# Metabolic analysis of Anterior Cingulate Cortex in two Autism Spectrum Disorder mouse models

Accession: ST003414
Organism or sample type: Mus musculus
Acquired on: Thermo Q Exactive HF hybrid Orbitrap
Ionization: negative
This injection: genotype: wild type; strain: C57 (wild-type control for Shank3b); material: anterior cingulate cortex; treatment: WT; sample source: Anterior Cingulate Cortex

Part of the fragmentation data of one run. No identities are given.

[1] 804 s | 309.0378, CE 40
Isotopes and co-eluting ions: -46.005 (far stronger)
large | 53.4729, 79.5644, 167.9720, 177.0163, 291.0284

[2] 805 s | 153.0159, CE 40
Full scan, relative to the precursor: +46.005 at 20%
large | 133.0098
medium | 52.0753, 55.0455, 62.0713, 127.1148, 138.9870, 153.0164

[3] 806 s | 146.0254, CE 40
large | 146.0252
medium | 71.6268

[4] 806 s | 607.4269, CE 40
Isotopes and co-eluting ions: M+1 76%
large | 54.1681, 59.0141, 85.5324, 154.5756, 163.6834, 302.3001, 458.7390
medium | 52.1751, 52.6033, 95.3744

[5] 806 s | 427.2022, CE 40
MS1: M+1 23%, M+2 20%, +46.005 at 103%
large | 168.9625, 182.9789, 427.2030
medium | 59.9298, 68.8875, 77.9313, 129.9057, 170.1725, 191.1940

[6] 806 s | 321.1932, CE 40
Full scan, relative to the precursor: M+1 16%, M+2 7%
large | 76.9703, 303.1823, 321.1928
medium | 94.9810, 150.9894, 287.1514, 305.1614
small | 74.9911, 75.9624, 93.0014, 134.9945, 136.9738, 149.0098, 152.9687, 153.9406, 161.0104, 303.0491, 304.1850

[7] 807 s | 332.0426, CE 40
large | 141.9298, 142.9251, 288.0368, 314.0316, 332.0436
medium | 93.1162, 322.9172, 328.0468

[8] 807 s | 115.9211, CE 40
large | 99.9261, 115.9210
small | 99.9470, 100.9263

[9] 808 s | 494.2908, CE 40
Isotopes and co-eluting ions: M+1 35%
large | 297.2439, 302.2799, 494.2871
medium | 156.1528, 209.1448

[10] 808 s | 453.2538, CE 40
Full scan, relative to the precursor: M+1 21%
large | 57.3684, 59.0140, 66.4929, 86.1368, 91.7453, 98.5070, 101.3034, 116.4473, 121.9853, 139.1899

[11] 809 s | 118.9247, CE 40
large | 118.9246
small | 54.9250, 99.9261, 101.9244, 101.9310, 102.9306

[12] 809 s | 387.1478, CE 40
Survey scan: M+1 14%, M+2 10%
large | 116.9289, 343.1410, 387.1493
medium | 66.1980, 74.6797, 101.1423, 117.4029, 194.3579

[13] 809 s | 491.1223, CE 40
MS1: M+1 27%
large | 63.9750, 256.7451, 323.3645, 491.1208

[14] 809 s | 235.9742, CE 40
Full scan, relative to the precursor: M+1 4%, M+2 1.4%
large | 59.0140
medium | 191.9846
small | 60.0175, 208.9507, 235.9740

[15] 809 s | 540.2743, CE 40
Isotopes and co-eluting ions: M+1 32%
large | 75.9720, 84.0591, 202.9741, 302.2883

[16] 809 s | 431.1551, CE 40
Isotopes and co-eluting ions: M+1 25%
large | 116.9286, 132.0336, 142.9248, 160.9361, 304.9720

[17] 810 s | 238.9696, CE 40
large | 59.0140
medium | 116.9284, 194.9071, 223.0292

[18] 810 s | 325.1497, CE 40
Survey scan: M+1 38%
large | 325.1479
medium | 58.9181, 80.9589, 133.9213, 215.0537, 261.1872, 296.9147, 307.1393

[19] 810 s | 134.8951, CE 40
large | 134.8951
medium | 99.9262
small | 57.0474, 117.9190, 120.9775

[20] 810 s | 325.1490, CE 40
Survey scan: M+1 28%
large | 325.1481
medium | 261.1875, 281.2272, 302.2979, 307.1404

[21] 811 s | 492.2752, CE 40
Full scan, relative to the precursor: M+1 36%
large | 295.2282, 302.2829, 492.2733
medium | 59.0510, 103.8496, 361.9199

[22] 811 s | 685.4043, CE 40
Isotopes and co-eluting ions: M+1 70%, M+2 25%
large | 280.7882, 342.7846, 381.1592, 394.9341

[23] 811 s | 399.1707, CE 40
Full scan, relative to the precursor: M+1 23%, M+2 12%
large | 154.9479
medium | 172.9584, 399.1697
small | 154.9787, 363.1510, 365.1292, 381.1598, 383.1389

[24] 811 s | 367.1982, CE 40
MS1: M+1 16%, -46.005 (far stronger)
large | 80.9655, 112.9379
medium | 55.0577, 142.9253, 149.1187, 161.9429, 241.2006

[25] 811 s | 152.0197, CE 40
large | 132.0131, 133.0096
medium | 54.0123, 58.0662, 152.0198

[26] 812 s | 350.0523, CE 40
large | 57.0767, 218.0315, 302.2848, 321.8349, 331.1121, 332.0417, 348.2464

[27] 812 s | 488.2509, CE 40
large | 57.9461, 130.0173, 280.8830, 302.2848, 404.7344, 488.2539

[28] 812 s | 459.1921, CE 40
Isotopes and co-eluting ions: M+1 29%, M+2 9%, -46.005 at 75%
large | 154.9476, 399.1710
medium | 159.0755, 186.8642, 270.9277

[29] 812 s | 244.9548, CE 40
large | 142.9253, 244.9553
medium | 143.9256
small | 141.9291, 142.9551

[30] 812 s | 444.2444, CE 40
large | 302.3074, 444.2388
medium | 53.0492, 59.9418, 65.9299, 71.0814, 218.7482, 282.2229

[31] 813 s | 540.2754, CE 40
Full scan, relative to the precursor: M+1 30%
large | 61.8555, 78.9594, 114.7606, 242.5876, 248.2541, 386.7625

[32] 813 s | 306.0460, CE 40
large | 174.0243, 175.0211, 288.0360
medium | 130.0181, 131.0143, 218.0334, 244.0278, 262.0403, 289.0318, 302.2870, 306.0464

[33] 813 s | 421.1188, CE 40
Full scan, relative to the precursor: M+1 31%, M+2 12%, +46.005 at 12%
large | 421.1178
medium | 70.9993, 76.0161, 99.9258, 194.2238, 233.9128, 234.9196, 236.8625, 237.8706, 251.9227, 261.9419, 352.7801

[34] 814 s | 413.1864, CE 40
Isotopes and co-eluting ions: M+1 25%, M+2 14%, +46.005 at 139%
large | 168.9635
medium | 154.9478, 186.9734, 413.1886
small | 149.1246, 164.9742, 302.2868, 358.9641, 381.1582

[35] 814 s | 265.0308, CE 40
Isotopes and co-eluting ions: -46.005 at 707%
large | 133.0097
medium | 96.9606, 131.0139, 142.9252, 221.0244, 247.0198, 265.0324
small | 55.9698, 110.0322

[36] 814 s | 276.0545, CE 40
large | 130.0178, 131.0139, 145.0302, 232.0471, 276.0545
medium | 142.9259, 143.9257, 144.0335, 233.0460, 243.8510, 244.0309

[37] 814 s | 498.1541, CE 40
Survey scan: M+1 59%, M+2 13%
large | 438.1312, 456.1421
medium | 246.8786, 248.2766, 414.1340

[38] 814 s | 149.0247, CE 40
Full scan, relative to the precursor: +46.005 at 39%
large | 65.4391

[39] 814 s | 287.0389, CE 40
large | 142.9253, 287.0398
medium | 200.9012, 280.8131

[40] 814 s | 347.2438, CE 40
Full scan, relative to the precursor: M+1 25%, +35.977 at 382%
large | 76.5153, 107.6344, 114.3461, 119.1805, 135.5315, 142.9257, 211.3410, 223.5560, 302.2844, 332.2083

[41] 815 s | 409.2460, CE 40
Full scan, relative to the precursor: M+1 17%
large | 59.0139, 75.0634, 99.0546, 99.9261, 203.8473, 224.0697, 302.2855

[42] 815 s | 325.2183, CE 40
large | 302.2740, 307.1374
medium | 86.0087, 101.1312, 173.0425, 269.1768

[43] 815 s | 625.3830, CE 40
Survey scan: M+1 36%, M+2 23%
large | 381.1599
medium | 125.0194, 218.9661, 263.1037, 363.1482, 411.7570, 625.3813

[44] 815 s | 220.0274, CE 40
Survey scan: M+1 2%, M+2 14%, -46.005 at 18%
large | 220.0272
medium | 89.0026
small | 87.0067, 88.0060, 117.9288, 143.9260, 157.0920, 176.0210, 176.8242, 202.0151, 202.8511, 205.1238

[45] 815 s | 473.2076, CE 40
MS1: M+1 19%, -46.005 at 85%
large | 83.0392, 105.0691, 115.9211, 168.9642, 228.9301, 302.2835, 413.1810

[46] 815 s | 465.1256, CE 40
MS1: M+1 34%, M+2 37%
large | 116.9291, 269.3123, 302.2779, 302.3148, 421.1192, 427.9380, 465.1253
medium | 148.0943, 173.1058, 391.0924

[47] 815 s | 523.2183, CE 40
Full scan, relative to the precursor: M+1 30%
large | 74.0333, 116.9289, 148.1169, 191.1539, 330.1575, 402.6992, 454.7559, 505.2058

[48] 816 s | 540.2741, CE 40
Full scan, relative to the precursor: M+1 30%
large | 226.1596, 253.0350, 302.2955, 324.0281, 540.2780

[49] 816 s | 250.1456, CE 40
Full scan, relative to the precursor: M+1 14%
large | 250.1453
small | 234.1145

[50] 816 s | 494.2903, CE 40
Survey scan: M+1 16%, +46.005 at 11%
large | 297.2451, 302.2846, 494.2917
medium | 78.9592, 198.8639, 203.8781, 215.7779, 289.1739, 420.2207

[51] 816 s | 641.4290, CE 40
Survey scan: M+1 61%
large | 63.9870, 69.0554, 101.1379, 149.1350, 206.8608, 268.1777, 302.2928

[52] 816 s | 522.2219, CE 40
large | 53.9836, 224.0662, 232.8657, 297.2433, 367.8453, 504.2087

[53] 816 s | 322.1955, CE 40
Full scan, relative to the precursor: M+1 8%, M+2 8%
large | 76.9703, 304.1842, 322.1949
medium | 77.9698, 94.9808, 288.1531, 306.1642
small | 74.9910, 93.0018, 95.9802, 134.9942, 142.9245, 150.9895, 151.9899, 152.9686, 153.9677, 287.1502, 305.1573

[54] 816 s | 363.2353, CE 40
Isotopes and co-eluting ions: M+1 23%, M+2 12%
large | 61.0105, 257.2277, 301.2192, 363.2352
medium | 80.9655, 302.2838, 321.1945

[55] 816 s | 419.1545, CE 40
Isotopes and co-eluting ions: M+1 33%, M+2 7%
large | 99.9262, 115.9210, 116.9292
medium | 124.1415, 127.8577, 149.8801, 182.0386, 302.2994, 345.3951, 401.1425, 405.2127

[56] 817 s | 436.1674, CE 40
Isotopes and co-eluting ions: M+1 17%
large | 325.0495
medium | 110.0135, 207.8285, 222.8047, 298.2206, 339.9322, 361.3862, 375.7730, 392.2723

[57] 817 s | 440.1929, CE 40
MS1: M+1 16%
large | 115.9215, 116.9286, 126.9306, 144.9410, 158.9205, 302.2879, 315.6721, 440.1912
medium | 129.9013, 142.9251, 156.9826, 371.1618

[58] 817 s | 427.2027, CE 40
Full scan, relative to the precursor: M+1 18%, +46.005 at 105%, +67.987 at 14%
large | 168.9636, 182.9789, 427.2016
medium | 76.9079, 93.8673, 129.9014, 154.9471, 179.9276

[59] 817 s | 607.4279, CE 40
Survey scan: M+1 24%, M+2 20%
large | 59.0141, 547.4046
medium | 71.9718, 222.0388, 405.7225

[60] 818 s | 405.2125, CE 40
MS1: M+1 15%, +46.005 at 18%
large | 85.9354, 93.0602, 125.0639, 302.2770, 302.3103

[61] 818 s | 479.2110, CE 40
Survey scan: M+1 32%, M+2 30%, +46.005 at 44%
large | 479.2122
medium | 116.9297, 149.1216, 292.7986

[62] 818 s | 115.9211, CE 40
large | 99.9261, 115.9211
small | 99.9056, 100.9264

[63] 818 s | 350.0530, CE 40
large | 79.9265, 119.9654, 218.0326, 302.2729, 302.3064

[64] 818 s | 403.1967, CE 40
large | 76.9699, 156.9437, 303.1802, 321.1923
medium | 101.1336, 107.9397, 162.9055

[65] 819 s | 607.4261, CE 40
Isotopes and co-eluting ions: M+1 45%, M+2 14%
large | 59.0142, 302.2772, 302.3107, 547.4031
medium | 329.8417, 600.2474

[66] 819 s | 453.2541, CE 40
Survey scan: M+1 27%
large | 59.0142, 139.9036, 302.2758, 302.3078

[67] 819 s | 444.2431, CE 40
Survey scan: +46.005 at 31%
large | 444.2428
medium | 95.8625, 135.0365, 172.9441, 175.9767, 245.7874, 302.3016

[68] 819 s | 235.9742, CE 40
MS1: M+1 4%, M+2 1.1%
large | 59.0140
medium | 191.9848
small | 60.0174, 208.9512, 235.9742

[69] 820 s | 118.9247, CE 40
large | 118.9247
small | 71.8882, 99.9260, 101.9242, 102.9305

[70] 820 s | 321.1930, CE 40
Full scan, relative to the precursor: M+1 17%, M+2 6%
large | 76.9703, 303.1823, 321.1929
medium | 94.9809, 150.9893, 287.1516, 305.1616
small | 74.9911, 75.9626, 93.0015, 134.9944, 136.9739, 149.0101, 152.9685, 161.0104, 221.1551, 285.1708, 304.1847

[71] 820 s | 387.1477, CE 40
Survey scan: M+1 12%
large | 116.9289, 343.1414, 387.1495
medium | 59.0141, 140.1044, 302.2832

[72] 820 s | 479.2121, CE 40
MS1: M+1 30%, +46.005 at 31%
large | 302.2729, 302.3124, 479.2098
medium | 136.9404

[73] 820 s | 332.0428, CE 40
large | 88.1134, 111.0286, 142.9255, 314.0338, 332.0434

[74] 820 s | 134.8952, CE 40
large | 134.8951
medium | 99.9261
small | 117.9194
